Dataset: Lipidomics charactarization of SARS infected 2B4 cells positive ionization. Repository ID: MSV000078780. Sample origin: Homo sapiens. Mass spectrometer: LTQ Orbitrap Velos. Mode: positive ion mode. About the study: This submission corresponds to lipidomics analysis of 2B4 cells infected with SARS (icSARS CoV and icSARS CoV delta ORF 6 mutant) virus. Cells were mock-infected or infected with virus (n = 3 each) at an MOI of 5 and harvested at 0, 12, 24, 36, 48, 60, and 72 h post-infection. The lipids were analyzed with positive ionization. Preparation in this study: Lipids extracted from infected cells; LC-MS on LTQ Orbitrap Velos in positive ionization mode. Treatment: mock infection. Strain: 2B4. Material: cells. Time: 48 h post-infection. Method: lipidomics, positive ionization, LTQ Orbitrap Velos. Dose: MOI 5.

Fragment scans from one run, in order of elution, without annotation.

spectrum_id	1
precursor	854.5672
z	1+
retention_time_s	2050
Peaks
183.9997 [100.0]
655.5874 [99.4]
836.6448 [43.1]
669.6519 [21.4]
837.5984 [17.2]
794.4777 [17.0]
795.5471 [14.4]
835.6367 [9.3]
780.6593 [5.4]
818.6295 [5.3]
820.7139 [4.4]
544.3279 [4.0]
634.4937 [3.9]
580.4379 [3.7]
656.4252 [3.5]
568.4794 [3.4]
570.3098 [3.1]
579.6699 [3.0]
551.5037 [3.0]
819.5570 [2.9]
753.5931 [2.8]
654.7332 [2.8]
//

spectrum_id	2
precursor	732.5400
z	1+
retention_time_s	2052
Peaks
184.0229 [100.0]
185.0056 [29.6]
186.0164 [11.8]
//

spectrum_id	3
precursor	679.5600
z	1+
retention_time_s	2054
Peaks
623.3867 [100.0]
183.9982 [96.2]
661.4319 [88.0]
184.9935 [25.5]
595.3764 [24.8]
567.3301 [13.4]
185.9640 [7.8]
607.3961 [7.0]
605.3756 [6.8]
662.4078 [3.6]
//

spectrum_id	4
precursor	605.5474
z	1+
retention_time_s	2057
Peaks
265.1938 [100.0]
267.2089 [39.4]
549.3322 [37.7]
321.2542 [22.6]
531.5119 [21.3]
247.2003 [20.0]
341.2829 [8.4]
249.2001 [7.6]
266.1262 [6.8]
135.0492 [6.8]
587.4733 [6.5]
149.0692 [6.3]
151.1000 [5.6]
165.1089 [5.5]
137.0665 [5.1]
323.3345 [3.8]
163.0950 [3.4]
366.1105 [3.1]
325.2865 [2.7]
153.1206 [2.6]
179.1269 [2.5]
193.2052 [2.5]
//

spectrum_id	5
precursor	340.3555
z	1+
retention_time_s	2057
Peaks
322.3013 [100.0]
304.2730 [44.6]
265.2142 [39.0]
323.2849 [32.2]
247.2808 [18.0]
266.2881 [16.8]
284.1509 [16.5]
305.2751 [14.2]
135.0623 [12.3]
248.2994 [10.3]
283.1697 [10.3]
95.0961 [9.6]
81.0641 [9.2]
109.0665 [9.1]
121.0595 [8.8]
321.3293 [8.6]
149.0455 [7.9]
111.0682 [7.2]
177.1580 [6.4]
83.0914 [5.5]
125.1465 [5.4]
123.0938 [5.2]
//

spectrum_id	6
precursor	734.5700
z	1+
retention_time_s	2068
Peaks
184.0046 [100.0]
593.4727 [13.8]
480.3358 [10.8]
716.5562 [10.5]
185.0189 [6.3]
691.4280 [6.1]
186.0092 [4.8]
549.4854 [4.6]
496.3078 [3.7]
734.5743 [2.8]
//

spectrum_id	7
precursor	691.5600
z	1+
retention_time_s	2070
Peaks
183.9938 [100.0]
184.9792 [33.2]
673.5323 [18.4]
185.9799 [13.0]
635.4791 [4.2]
550.5128 [2.3]
//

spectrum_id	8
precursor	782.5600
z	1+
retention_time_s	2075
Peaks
184.0049 [100.0]
184.9904 [19.8]
641.4942 [12.1]
185.9777 [7.1]
723.5080 [4.2]
764.5721 [3.8]
//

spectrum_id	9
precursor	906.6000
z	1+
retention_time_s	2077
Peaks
906.5989 [100.0]
888.7178 [93.3]
646.5237 [91.8]
889.8744 [34.2]
624.6049 [23.7]
645.5582 [20.4]
521.5527 [19.2]
864.7100 [18.0]
847.7041 [17.2]
693.0730 [16.7]
821.7040 [16.4]
871.7153 [16.1]
607.7352 [14.7]
577.5658 [13.9]
606.5484 [13.8]
870.7892 [13.7]
877.6329 [13.7]
648.4957 [13.5]
282.9546 [12.7]
649.5331 [8.8]
638.4828 [8.7]
747.4410 [8.0]
//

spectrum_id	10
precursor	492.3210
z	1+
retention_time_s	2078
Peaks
475.3049 [100.0]
474.4051 [47.8]
436.2602 [29.3]
435.3271 [14.3]
288.3072 [4.1]
437.1722 [3.0]
419.2603 [2.8]
270.2699 [2.7]
//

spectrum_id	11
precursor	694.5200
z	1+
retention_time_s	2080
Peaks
184.0087 [100.0]
184.9921 [28.3]
186.0073 [13.9]
336.1931 [10.6]
638.3630 [10.1]
676.4950 [5.9]
570.5238 [4.5]
359.2264 [4.1]
337.2547 [3.8]
//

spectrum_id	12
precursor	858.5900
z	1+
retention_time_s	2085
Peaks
183.9860 [100.0]
184.9798 [23.9]
673.5431 [17.8]
282.9296 [16.7]
840.6059 [11.3]
599.5542 [8.8]
841.6478 [8.1]
771.5273 [7.8]
577.5383 [5.2]
185.9992 [4.9]
674.6210 [4.9]
858.5896 [4.3]
633.5121 [2.8]
598.5376 [2.7]
799.6868 [2.7]
659.5603 [2.6]
571.3194 [2.4]
692.3777 [2.3]
651.5391 [2.2]
207.9786 [2.0]
//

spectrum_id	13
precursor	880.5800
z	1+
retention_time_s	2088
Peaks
556.5165 [100.0]
183.9910 [67.6]
821.5630 [44.2]
862.6513 [41.2]
621.4531 [33.5]
793.5713 [15.6]
718.6709 [12.4]
695.6186 [12.1]
863.7274 [10.7]
681.6881 [10.1]
697.4954 [9.3]
599.5231 [8.5]
283.0352 [7.2]
605.6292 [7.0]
538.5245 [6.3]
579.4849 [6.2]
620.5875 [6.2]
820.6805 [5.9]
287.0063 [5.5]
794.5627 [5.5]
865.0877 [4.4]
606.6317 [4.0]
//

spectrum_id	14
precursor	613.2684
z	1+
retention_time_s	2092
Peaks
596.1375 [100.0]
239.1671 [38.7]
557.2881 [36.1]
327.2404 [14.6]
339.9205 [14.5]
596.8724 [4.5]
501.2260 [4.3]
594.4630 [3.7]
269.2191 [2.8]
//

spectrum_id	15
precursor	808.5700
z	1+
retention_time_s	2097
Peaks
184.0103 [100.0]
650.4464 [20.7]
649.4496 [18.1]
185.0055 [15.6]
790.5295 [7.9]
621.4401 [7.0]
678.4698 [7.0]
667.5703 [5.9]
537.3843 [5.3]
185.9916 [4.8]
762.6404 [4.5]
694.5179 [4.2]
666.4435 [3.8]
648.4614 [3.4]
749.5153 [2.8]
623.5878 [2.7]
634.5128 [2.3]
//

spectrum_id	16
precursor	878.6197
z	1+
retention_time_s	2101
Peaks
860.6318 [100.0]
819.5056 [56.7]
536.4382 [23.6]
579.5316 [22.3]
605.5637 [17.5]
577.5467 [16.7]
861.6316 [11.7]
695.5397 [11.2]
578.5340 [9.1]
820.4693 [6.4]
184.0095 [6.0]
554.5907 [5.9]
309.3105 [5.5]
227.1752 [4.2]
804.4891 [3.5]
716.5950 [2.1]
603.5590 [2.1]
606.5007 [2.0]
//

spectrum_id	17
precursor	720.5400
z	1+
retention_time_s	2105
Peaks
184.0182 [100.0]
185.0189 [24.7]
362.2191 [10.2]
186.0350 [8.8]
702.5289 [6.6]
720.5428 [3.3]
359.2222 [2.6]
//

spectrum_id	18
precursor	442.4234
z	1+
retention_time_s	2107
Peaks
298.2877 [100.0]
171.0994 [45.0]
270.2414 [14.5]
299.2779 [10.0]
199.1544 [8.7]
316.3580 [5.7]
424.2730 [5.1]
387.1845 [4.4]
425.2705 [3.4]
172.0653 [2.8]
386.2056 [2.1]
//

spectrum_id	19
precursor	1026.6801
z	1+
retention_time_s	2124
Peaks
1008.7026 [100.0]
864.6263 [22.2]
521.5444 [18.1]
522.6110 [13.9]
520.5056 [12.3]
540.5379 [11.2]
845.6337 [4.7]
702.7084 [4.6]
846.5662 [4.1]
265.3021 [3.4]
841.7178 [3.4]
684.6682 [3.3]
502.5120 [2.5]
1010.2535 [2.4]
575.8987 [2.1]
863.5313 [2.0]
939.4946 [2.0]
//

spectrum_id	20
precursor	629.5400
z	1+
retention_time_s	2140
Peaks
341.2603 [100.0]
342.2603 [46.5]
345.2393 [25.0]
343.2798 [24.6]
271.1748 [9.5]
289.1783 [7.3]
611.7096 [6.8]
573.4382 [5.8]
267.1902 [5.0]
555.6078 [4.1]
327.2168 [3.3]
203.1134 [2.9]
269.1902 [2.8]
270.2266 [2.7]
205.1163 [2.5]
163.0627 [2.5]
175.1539 [2.4]
201.1149 [2.3]
173.0729 [2.2]
187.0901 [2.2]
177.0947 [2.1]
395.2767 [2.1]
//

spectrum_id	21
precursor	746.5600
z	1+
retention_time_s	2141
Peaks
184.0172 [100.0]
388.2675 [25.5]
185.0167 [21.7]
186.0164 [8.1]
728.5194 [7.1]
605.5566 [6.8]
359.2029 [6.2]
386.1783 [5.7]
408.2488 [2.2]
362.2012 [2.1]
729.5287 [2.0]
//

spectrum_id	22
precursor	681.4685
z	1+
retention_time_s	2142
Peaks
663.4648 [100.0]
625.4031 [55.2]
561.3965 [45.2]
543.3817 [25.6]
557.4780 [20.2]
545.3790 [14.3]
393.2445 [11.7]
607.4410 [10.5]
501.5077 [9.7]
597.4089 [7.2]
624.4421 [5.7]
259.1528 [5.6]
251.0896 [4.6]
411.2954 [4.2]
569.3164 [4.1]
673.0803 [4.1]
277.0410 [4.0]
664.2906 [3.6]
183.9976 [3.6]
519.5194 [3.6]
199.0970 [2.9]
262.1805 [2.9]
//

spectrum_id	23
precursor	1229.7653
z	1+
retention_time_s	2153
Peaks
540.4881 [100.0]
1026.6616 [83.1]
864.6849 [55.9]
1211.7125 [32.3]
522.5375 [27.0]
988.8135 [15.2]
366.0614 [13.8]
1067.6381 [13.5]
905.8377 [10.0]
743.7137 [8.6]
702.6046 [8.0]
1192.8453 [7.9]
987.6582 [7.8]
1194.8394 [6.9]
821.3526 [5.6]
876.0067 [5.3]
505.4998 [5.3]
1212.8776 [5.3]
1221.0577 [5.1]
1173.7994 [5.0]
578.5366 [4.7]
1044.6333 [4.7]
//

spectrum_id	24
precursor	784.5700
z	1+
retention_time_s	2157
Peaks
184.0088 [100.0]
184.9907 [19.8]
643.5472 [12.3]
766.5386 [8.7]
185.9994 [8.6]
599.5105 [4.3]
725.4963 [2.5]
//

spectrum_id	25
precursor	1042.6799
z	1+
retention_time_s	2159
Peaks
556.5053 [100.0]
880.6485 [35.8]
718.6395 [24.9]
538.5247 [19.0]
1024.7186 [10.2]
1025.4806 [2.5]
557.5164 [2.5]
923.5096 [2.1]
//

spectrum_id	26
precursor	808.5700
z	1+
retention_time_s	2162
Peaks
183.9805 [100.0]
184.9614 [21.2]
650.4163 [11.1]
621.4021 [9.5]
537.3005 [6.7]
666.4173 [5.6]
185.9792 [5.5]
649.4108 [4.7]
762.5532 [3.5]
790.4929 [2.9]
606.3565 [2.1]
//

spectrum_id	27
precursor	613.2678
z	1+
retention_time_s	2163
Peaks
557.3799 [100.0]
596.2321 [63.8]
239.1741 [26.0]
327.2494 [16.8]
595.3215 [14.7]
339.9395 [11.6]
501.3218 [9.1]
556.4899 [3.8]
269.1423 [3.6]
596.9817 [2.2]
//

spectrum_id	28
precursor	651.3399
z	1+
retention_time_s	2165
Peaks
595.3540 [100.0]
634.2978 [95.3]
295.2176 [80.5]
321.9491 [41.6]
633.6769 [16.8]
341.2417 [8.6]
277.1998 [7.7]
183.9948 [7.0]
539.3408 [6.9]
594.3994 [4.6]
632.5897 [3.5]
459.2711 [3.2]
356.9671 [3.2]
193.0284 [3.2]
403.2601 [2.2]
367.2399 [2.1]
//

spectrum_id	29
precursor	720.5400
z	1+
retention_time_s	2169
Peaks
183.9977 [100.0]
336.1572 [45.5]
184.9836 [27.1]
385.2414 [22.1]
702.4761 [12.2]
186.0043 [11.3]
362.2068 [4.4]
364.2447 [4.0]
336.8027 [2.3]
//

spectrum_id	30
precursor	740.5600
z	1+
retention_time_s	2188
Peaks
599.4781 [100.0]
184.0004 [77.3]
681.4326 [14.1]
598.5491 [10.8]
740.5508 [9.1]
597.4833 [7.3]
600.1245 [5.5]
557.4624 [3.3]
723.3792 [2.5]
//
